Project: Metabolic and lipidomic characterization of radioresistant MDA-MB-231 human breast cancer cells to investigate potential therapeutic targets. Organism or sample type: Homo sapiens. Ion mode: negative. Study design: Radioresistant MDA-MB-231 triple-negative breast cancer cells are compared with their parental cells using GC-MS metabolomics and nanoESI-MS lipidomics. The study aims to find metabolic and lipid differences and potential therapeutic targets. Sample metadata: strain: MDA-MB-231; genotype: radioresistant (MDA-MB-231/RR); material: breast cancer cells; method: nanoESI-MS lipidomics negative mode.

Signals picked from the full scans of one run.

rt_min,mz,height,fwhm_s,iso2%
0.14,626.2,3.4e3,13,-
0.14,594.9,4.9e3,3,-
0.14,722.6,3.6e3,5,-
0.14,548.3,3.3e3,4,-
0.14,512.1,2.6e3,3,-
0.14,556.6,4.0e3,4,-
0.14,599.9,3.2e3,3,-
0.15,557.0,5.7e3,12,-
0.15,540.1,3.8e3,7,-
0.15,508.7,3.1e3,5,-
0.15,624.2,2.7e3,4,-
0.15,783.8,4.3e3,3,-
0.15,556.4,3.8e3,3,-
0.15,637.2,2.6e3,12,-
0.15,595.0,5.6e3,2,-
0.15,819.5,4.3e3,5,-
0.15,721.5,4.1e3,2,-
0.15,1012.4,3.1e3,8,-
0.15,742.7,2.7e3,1,-
0.15,766.5,4.2e3,4,-
0.15,833.4,3.9e3,11,-
0.15,1014.6,3.7e3,6,-
0.15,632.0,3.1e3,1,-
0.15,744.8,3.0e3,2,-
0.15,637.1,2.9e3,11,-
0.15,844.6,2.9e3,3,-
0.15,865.6,2.9e3,6,-
0.15,1087.0,2.8e3,2,-
0.15,1057.7,2.7e3,5,-
0.15,642.2,2.6e3,4,-
0.15,641.4,2.6e3,3,-
0.15,783.5,3.5e3,3,-
0.15,600.3,3.2e3,2,-
0.15,591.1,2.9e3,1,-
0.15,553.2,2.9e3,6,-
0.16,887.6,6.8e3,4,-
0.16,576.2,4.3e3,5,-
0.16,549.2,3.6e3,6,-
0.16,804.5,3.3e3,11,-
0.16,604.8,3.2e3,5,-
0.16,484.2,2.8e3,4,-
0.16,1077.6,2.8e3,4,-
0.16,560.1,5.8e3,13,-
0.16,558.3,5.1e3,2,-
0.16,538.6,4.9e3,5,-
0.16,790.2,3.8e3,3,-
0.16,836.2,3.6e3,11,-
0.16,579.5,3.4e3,7,-
0.16,605.9,3.1e3,4,-
0.16,716.6,3.0e3,3,-
0.16,746.6,2.8e3,4,-
0.16,1030.4,2.7e3,5,-
0.16,723.6,2.7e3,4,-
0.16,806.9,6.7e3,10,-
0.16,863.7,4.7e3,4,-
0.16,589.9,4.2e3,5,-
0.16,632.3,4.1e3,12,-
0.16,745.6,3.5e3,2,-
0.16,820.4,3.4e3,7,-
0.16,1064.5,3.3e3,10,-
0.16,1012.5,2.7e3,9,-
0.16,642.4,2.7e3,4,-
0.16,559.4,5.7e3,3,-
0.16,578.1,5.6e3,5,-
0.16,805.5,4.4e3,7,-
0.16,1060.4,4.1e3,5,-
0.16,838.7,2.9e3,3,-
0.16,595.2,6.8e3,9,-
0.16,596.1,6.4e3,4,-
0.16,785.2,6.0e3,1,-
0.16,600.1,4.4e3,11,-
0.16,569.3,3.5e3,4,-
0.17,567.1,6.1e3,6,-
0.17,1013.7,3.3e3,6,-
0.17,616.7,3.1e3,2,-
0.17,507.1,2.8e3,6,-
0.17,1061.8,2.7e3,3,-
0.17,554.9,2.7e3,7,-
0.17,792.4,2.6e3,7,-
0.17,833.4,4.1e3,12,-
0.17,831.4,4.0e3,2,-
0.17,810.2,4.0e3,4,-
0.17,1038.7,3.0e3,6,-
0.17,568.2,5.2e3,3,-
0.17,719.7,4.9e3,5,-
0.17,774.6,3.8e3,4,-
0.17,630.2,3.5e3,6,-
0.17,746.5,3.3e3,4,-
0.17,509.3,5.4e3,5,-
0.17,764.6,3.5e3,2,-
0.17,635.0,3.0e3,10,-
0.18,606.9,7.4e3,10,-
0.18,887.6,6.4e3,4,-
0.18,590.2,5.3e3,10,-
0.18,567.2,5.1e3,2,-
0.18,551.1,4.2e3,9,-
0.18,557.8,3.4e3,3,-
0.18,1014.4,2.8e3,4,-
0.18,775.8,3.7e3,1,-
0.18,836.7,3.6e3,4,-
0.18,589.6,3.3e3,6,-
0.18,777.6,3.0e3,3,-
0.18,628.3,2.9e3,4,-
0.18,836.0,2.9e3,1,-
0.18,636.2,2.8e3,10,-
0.18,1037.6,2.7e3,9,-
0.18,1043.5,2.7e3,3,-
0.18,615.2,4.6e3,3,-
0.18,819.5,4.1e3,3,-
0.18,762.5,4.1e3,6,-
0.18,722.6,4.1e3,5,-
0.18,550.4,4.0e3,2,-
0.18,1060.7,3.6e3,9,-
0.18,836.6,3.5e3,3,-
0.18,510.5,3.4e3,1,-
0.18,751.6,3.1e3,7,-
0.18,629.1,2.6e3,3,-
0.18,886.6,6.1e3,5,-
0.18,775.6,4.2e3,5,-
0.18,597.4,4.0e3,3,-
0.18,833.2,3.7e3,3,-
0.18,883.6,3.4e3,3,-
0.18,1070.5,3.1e3,4,-
0.18,533.8,2.8e3,3,-
0.18,641.3,2.7e3,2,-
0.18,718.6,6.9e3,5,-
0.18,758.2,4.9e3,8,-
0.18,576.0,4.4e3,2,-
0.18,589.1,4.2e3,4,-
0.18,762.7,3.6e3,2,-
0.18,1068.3,3.5e3,4,-
0.18,596.8,3.4e3,2,-
0.18,598.3,3.1e3,3,-
0.18,720.6,2.9e3,4,-
0.18,750.9,2.9e3,1,-
0.18,844.5,2.7e3,3,-
0.18,1090.4,2.7e3,8,-
0.19,583.5,6.9e3,4,-
0.19,534.5,6.5e3,1,-
0.19,616.4,5.5e3,2,-
0.19,748.4,4.8e3,1,-
0.19,632.2,4.5e3,3,-
0.19,599.0,3.4e3,10,-
0.19,1061.0,3.2e3,6,-
0.19,792.6,2.8e3,3,-
0.19,865.6,2.6e3,5,-
0.19,750.6,4.8e3,6,-
0.19,511.2,4.2e3,1,-
0.19,816.5,4.0e3,5,-
0.19,818.1,3.8e3,5,-
0.19,591.2,3.2e3,5,-
0.19,1059.2,2.7e3,3,-
0.19,538.8,5.6e3,4,-
0.19,611.7,5.2e3,6,-
0.19,550.2,4.7e3,11,-
0.19,618.2,3.8e3,18,-
0.19,626.3,3.0e3,5,-
0.19,778.5,2.9e3,3,-
0.19,1085.8,2.7e3,4,-
0.19,1036.8,2.9e3,2,-
0.19,844.5,2.9e3,2,-
0.19,590.9,2.8e3,5,-
0.19,834.0,2.8e3,1,-
0.19,1069.7,2.7e3,9,-
0.19,604.8,2.7e3,5,-
0.19,549.6,2.7e3,2,-
0.19,565.7,7.1e3,1,-
0.19,596.3,7.1e3,10,-
0.19,587.8,5.6e3,6,-
0.19,558.4,5.6e3,6,-
0.19,606.3,4.3e3,5,-
0.19,1041.5,3.1e3,13,-
0.19,774.7,2.9e3,3,-
0.19,1062.0,2.9e3,4,-
0.19,619.0,2.8e3,10,-
0.20,887.6,6.7e3,7,-
0.20,790.5,5.3e3,3,-
0.20,597.9,4.6e3,6,-
0.20,1086.5,3.1e3,6,-
0.20,612.8,6.6e3,11,-
0.20,818.5,6.2e3,8,-
0.20,511.0,5.4e3,7,-
0.20,510.6,3.1e3,4,-
0.20,1060.7,2.7e3,4,-
0.20,720.6,2.6e3,4,-
0.20,560.7,6.6e3,2,-
0.20,805.7,5.4e3,11,-
0.20,617.3,3.6e3,5,-
0.20,1062.7,3.6e3,8,-
0.20,831.0,3.2e3,8,-
0.20,816.5,3.1e3,8,-
0.20,539.1,6.6e3,11,-
0.20,606.5,5.9e3,6,-
0.20,613.1,5.5e3,5,-
0.20,716.6,3.0e3,5,-
0.20,1088.5,2.9e3,4,-
0.21,567.3,5.1e3,5,-
0.21,539.6,4.8e3,1,-
0.21,810.3,4.0e3,5,-
0.21,1063.3,3.4e3,11,-
